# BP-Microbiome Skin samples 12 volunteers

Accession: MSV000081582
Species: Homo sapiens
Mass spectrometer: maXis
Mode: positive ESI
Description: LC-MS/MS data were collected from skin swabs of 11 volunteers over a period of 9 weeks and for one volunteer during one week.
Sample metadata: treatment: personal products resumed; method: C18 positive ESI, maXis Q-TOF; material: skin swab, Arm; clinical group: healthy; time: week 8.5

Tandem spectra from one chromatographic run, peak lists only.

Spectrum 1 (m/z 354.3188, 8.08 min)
124.0901 / 51%
131.0864 / 42%
135.0836 / 45%
165.0923 / 46%
184.9810 / 52%
261.0486 / 39%
313.3201 / 43%
331.3017 / 57%
336.9056 / 47%
354.3179 / 100%

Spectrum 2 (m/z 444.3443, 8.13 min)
93.0706 / 8%
101.1059 / 8%
107.0858 / 8%
196.1341 / 10%
276.0232 / 8%
354.0462 / 8%
373.3148 / 9%
383.1659 / 10%
429.9237 / 9%
444.3473 / 100%

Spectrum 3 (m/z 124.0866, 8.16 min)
123.0905 / 29%
124.0251 / 16%
124.0421 / 17%
124.0881 / 100%

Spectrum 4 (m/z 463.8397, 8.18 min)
107.0743 / 46%
173.1503 / 73%
227.1405 / 43%
241.1563 / 43%
245.8778 / 43%
289.2908 / 39%
403.3524 / 38%
427.3482 / 76%
445.3733 / 100%
455.3714 / 38%

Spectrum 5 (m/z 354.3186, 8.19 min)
111.0624 / 35%
117.0684 / 40%
159.1144 / 37%
203.8892 / 37%
213.1407 / 36%
244.2067 / 37%
244.8938 / 39%
313.2888 / 41%
331.3048 / 100%
352.2975 / 54%

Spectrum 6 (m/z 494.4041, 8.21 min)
132.9962 / 68%
323.2113 / 68%
401.2549 / 56%
469.1335 / 52%
474.4056 / 59%
477.4110 / 75%
479.3633 / 61%
491.3370 / 64%
492.3583 / 58%
494.4108 / 100%

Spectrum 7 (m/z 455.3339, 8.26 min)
139.0730 / 28%
158.9639 / 33%
200.2015 / 35%
345.1771 / 29%
385.2346 / 40%
397.2390 / 30%
401.2231 / 30%
409.9628 / 37%
453.3394 / 33%
455.3364 / 100%

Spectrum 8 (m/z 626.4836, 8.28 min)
119.0860 / 17%
133.0857 / 17%
157.0125 / 20%
166.0877 / 17%
184.9840 / 19%
271.2548 / 18%
321.3343 / 20%
400.2363 / 17%
624.5167 / 28%
626.4909 / 100%

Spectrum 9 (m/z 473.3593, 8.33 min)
101.0998 / 65%
115.1162 / 100%
135.1160 / 58%
174.1534 / 46%
174.7863 / 50%
175.1323 / 49%
188.0735 / 49%
400.7570 / 46%
427.3573 / 48%
471.3234 / 58%

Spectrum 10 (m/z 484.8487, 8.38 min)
109.1018 / 45%
115.1131 / 85%
117.0887 / 43%
118.0945 / 45%
173.1536 / 100%
175.1349 / 39%
185.1289 / 39%
214.1547 / 85%
291.2147 / 59%
468.3677 / 43%

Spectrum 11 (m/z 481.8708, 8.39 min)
90.0594 / 67%
115.1112 / 67%
118.0989 / 82%
173.1503 / 67%
175.1295 / 76%
185.1420 / 100%
214.1520 / 74%
233.1754 / 78%
370.7267 / 66%
435.3529 / 71%

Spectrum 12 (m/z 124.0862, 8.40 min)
123.0916 / 14%
124.0350 / 16%
124.0652 / 18%
124.0880 / 100%

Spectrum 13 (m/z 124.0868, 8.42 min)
107.0579 / 18%
124.0874 / 100%

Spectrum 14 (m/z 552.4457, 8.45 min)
87.0440 / 32%
133.0879 / 36%
142.1682 / 43%
239.2366 / 37%
247.9330 / 39%
403.0806 / 30%
436.8509 / 32%
516.8384 / 39%
531.3010 / 34%
552.4479 / 100%

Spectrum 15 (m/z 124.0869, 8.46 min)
103.9197 / 23%
124.0876 / 100%

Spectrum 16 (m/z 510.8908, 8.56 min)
81.0308 / 35%
115.1124 / 97%
117.0911 / 100%
173.1534 / 75%
175.1317 / 41%
185.1363 / 25%
191.1641 / 24%
214.1528 / 34%
231.1938 / 29%
233.1725 / 61%

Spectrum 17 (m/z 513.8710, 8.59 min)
81.0292 / 75%
115.1118 / 100%
117.0906 / 99%
173.1546 / 98%
175.1340 / 54%
185.1345 / 67%
234.1803 / 52%
291.2173 / 40%
357.2859 / 40%
485.3298 / 47%

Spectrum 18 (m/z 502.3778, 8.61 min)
97.0987 / 73%
143.1063 / 71%
211.1229 / 72%
218.9145 / 72%
243.1558 / 99%
298.0669 / 79%
335.7326 / 100%
433.0666 / 72%
455.8558 / 72%
500.4015 / 69%

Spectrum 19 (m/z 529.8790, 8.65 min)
89.0588 / 100%
133.0872 / 88%
155.0978 / 65%
188.1065 / 57%
265.1603 / 82%
358.2705 / 66%
395.2193 / 95%
519.8941 / 66%
521.3739 / 84%
527.3928 / 69%

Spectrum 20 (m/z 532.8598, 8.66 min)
131.0684 / 84%
140.0666 / 78%
166.0928 / 88%
210.1128 / 100%
293.8600 / 85%
413.2704 / 78%
468.8239 / 96%
480.2781 / 78%
496.4401 / 80%
521.3864 / 93%

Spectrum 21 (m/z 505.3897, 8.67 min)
174.1564 / 57%
188.1147 / 77%
221.1407 / 61%
319.1289 / 69%
320.9569 / 56%
323.2367 / 65%
371.2321 / 59%
373.2172 / 97%
497.3649 / 56%
499.3560 / 100%

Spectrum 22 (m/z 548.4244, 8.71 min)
115.1114 / 41%
117.0927 / 48%
173.1539 / 100%
174.1569 / 33%
214.1532 / 33%
231.1967 / 39%
233.1789 / 27%
269.7133 / 23%
270.2176 / 32%
301.2096 / 21%

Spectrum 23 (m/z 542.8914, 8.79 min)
115.1117 / 58%
117.0912 / 98%
173.1537 / 100%
185.1357 / 30%
214.1544 / 45%
233.1736 / 37%
243.1801 / 28%
249.2071 / 22%
291.2136 / 24%
311.2206 / 24%

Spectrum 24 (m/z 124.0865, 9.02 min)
86.1024 / 8%
124.0873 / 100%

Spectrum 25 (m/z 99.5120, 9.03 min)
99.5121 / 100%

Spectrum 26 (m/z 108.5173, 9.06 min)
99.5110 / 100%
108.5149 / 53%

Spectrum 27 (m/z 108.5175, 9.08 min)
98.0155 / 68%
108.5171 / 100%

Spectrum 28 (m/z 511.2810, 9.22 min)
80.9472 / 21%
117.0898 / 19%
142.9387 / 100%
168.9177 / 28%
184.8920 / 19%
218.8670 / 22%
252.8909 / 26%
378.8156 / 23%
465.7980 / 19%
511.2787 / 26%

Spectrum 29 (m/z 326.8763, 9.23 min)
84.9129 / 100%
90.9771 / 57%
116.9672 / 45%
123.1155 / 40%
227.1823 / 39%
260.8143 / 43%
279.9059 / 85%
285.1635 / 51%
325.2409 / 43%
325.3126 / 41%

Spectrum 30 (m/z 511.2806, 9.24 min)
76.0213 / 23%
120.9917 / 20%
142.9416 / 100%
144.9599 / 17%
308.8778 / 18%
338.8279 / 18%
443.8301 / 19%
477.4675 / 18%
507.8840 / 18%
511.2805 / 49%

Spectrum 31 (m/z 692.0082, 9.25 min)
109.0976 / 37%
269.2056 / 34%
281.2419 / 100%
305.7552 / 34%
455.3330 / 34%
465.3220 / 37%
591.6743 / 34%
611.4227 / 35%
689.2242 / 32%
689.5364 / 39%

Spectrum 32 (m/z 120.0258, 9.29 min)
100.5090 / 33%
102.0515 / 36%
108.5190 / 100%
116.9543 / 37%

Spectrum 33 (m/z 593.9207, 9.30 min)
179.1019 / 79%
179.1418 / 88%
263.2309 / 81%
307.7118 / 86%
311.3036 / 82%
374.7444 / 81%
390.8066 / 100%
562.4502 / 85%
590.4753 / 90%
590.7266 / 88%

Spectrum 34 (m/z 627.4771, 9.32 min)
115.1113 / 44%
117.0900 / 100%
172.1968 / 25%
173.1542 / 76%
175.1317 / 63%
185.1367 / 50%
214.1522 / 24%
231.1908 / 37%
233.1740 / 29%
397.3184 / 28%

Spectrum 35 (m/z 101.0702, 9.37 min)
84.5251 / 40%
101.0699 / 100%

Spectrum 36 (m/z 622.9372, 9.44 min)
90.9747 / 61%
101.0983 / 40%
115.1109 / 55%
168.0378 / 42%
173.1540 / 100%
231.1970 / 39%
243.1701 / 39%
269.7193 / 43%
356.8004 / 43%
620.9626 / 45%

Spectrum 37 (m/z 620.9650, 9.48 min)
115.1124 / 100%
165.9112 / 40%
175.1338 / 51%
185.1546 / 40%
199.1674 / 55%
226.9527 / 70%
227.1989 / 70%
243.1737 / 39%
399.8353 / 38%
620.9611 / 68%

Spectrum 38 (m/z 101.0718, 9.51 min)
98.5062 / 17%
101.0704 / 100%

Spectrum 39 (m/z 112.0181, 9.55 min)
97.0301 / 31%
98.0077 / 48%
99.5112 / 100%
100.7245 / 23%
108.5171 / 84%
109.5176 / 60%

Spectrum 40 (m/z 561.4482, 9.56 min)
158.9621 / 53%
163.1394 / 39%
187.0856 / 40%
255.2372 / 41%
269.2439 / 39%
276.1885 / 38%
285.2411 / 41%
489.1633 / 36%
559.4333 / 38%
561.4548 / 100%

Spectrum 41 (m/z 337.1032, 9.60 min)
190.9005 / 33%
223.7794 / 4%
288.0951 / 43%
291.9444 / 35%
295.0846 / 27%
316.8598 / 12%
319.2849 / 43%
337.1025 / 100%

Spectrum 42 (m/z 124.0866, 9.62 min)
91.9864 / 11%
124.0869 / 100%

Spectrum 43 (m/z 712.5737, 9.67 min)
95.0836 / 18%
283.2601 / 21%
285.2692 / 16%
377.2504 / 16%
589.4716 / 16%
696.9598 / 15%
709.5544 / 37%
710.5505 / 34%
711.0431 / 16%
712.5753 / 100%

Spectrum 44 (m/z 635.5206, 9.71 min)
99.0832 / 13%
200.1698 / 11%
214.1549 / 11%
227.2000 / 11%
255.2315 / 100%
256.2351 / 15%
405.2514 / 14%
633.4364 / 11%
633.9669 / 27%
635.5211 / 55%

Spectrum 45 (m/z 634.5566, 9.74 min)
98.1238 / 64%
158.9624 / 69%
226.9518 / 54%
253.2549 / 50%
255.2307 / 100%
256.2343 / 71%
258.1472 / 53%
283.2589 / 94%
349.7874 / 57%
634.5551 / 68%

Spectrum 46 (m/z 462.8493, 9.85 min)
77.1016 / 28%
90.9741 / 41%
158.9652 / 20%
184.2142 / 22%
208.8871 / 31%
226.9489 / 100%
263.9542 / 21%
294.9344 / 21%
326.8673 / 23%
420.4300 / 22%

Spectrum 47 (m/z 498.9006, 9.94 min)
90.9753 / 10%
158.9638 / 39%
182.8916 / 11%
184.8878 / 10%
226.9508 / 100%
228.9475 / 11%
294.9296 / 17%
294.9516 / 11%
362.9267 / 32%
473.3062 / 12%

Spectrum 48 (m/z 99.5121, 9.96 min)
79.0172 / 27%
86.1004 / 9%
88.0032 / 48%
88.0222 / 79%
89.0010 / 14%
90.0197 / 9%
93.9760 / 9%
97.0084 / 100%
97.0277 / 36%
97.9426 / 9%

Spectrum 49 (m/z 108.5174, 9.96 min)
87.0011 / 9%
88.0072 / 17%
89.9499 / 10%
90.9482 / 8%
97.0084 / 11%
98.0129 / 100%
100.0153 / 41%
100.9120 / 7%
106.0154 / 13%
107.0146 / 12%

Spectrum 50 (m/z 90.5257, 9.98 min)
79.0036 / 6%
79.0180 / 43%
88.0016 / 6%
88.0232 / 100%
88.9159 / 3%
89.0030 / 10%

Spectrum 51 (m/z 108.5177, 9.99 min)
87.0061 / 31%
90.9479 / 23%
95.0137 / 28%
96.0046 / 18%
97.0104 / 30%
98.0126 / 100%
100.0153 / 21%
100.0312 / 28%
105.0189 / 16%
106.0133 / 14%

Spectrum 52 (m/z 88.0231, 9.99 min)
79.0169 / 36%
88.0250 / 100%

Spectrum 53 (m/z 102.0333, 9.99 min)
79.0179 / 38%
84.9610 / 6%
88.0016 / 3%
88.0224 / 100%
90.0178 / 3%
91.0259 / 5%
93.9741 / 3%
97.0287 / 48%
98.0312 / 4%
100.0328 / 4%

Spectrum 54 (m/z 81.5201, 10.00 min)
79.0159 / 70%
79.6552 / 100%

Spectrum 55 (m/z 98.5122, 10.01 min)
77.9961 / 15%
79.0160 / 61%
86.0064 / 25%
87.0031 / 86%
88.0025 / 16%
88.0212 / 20%
95.0099 / 16%
96.0090 / 100%
97.0084 / 22%

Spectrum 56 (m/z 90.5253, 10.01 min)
79.0192 / 15%
83.1181 / 4%
87.0049 / 32%
88.0231 / 100%

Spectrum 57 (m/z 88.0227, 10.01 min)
78.9983 / 35%
86.0083 / 64%
88.0226 / 100%
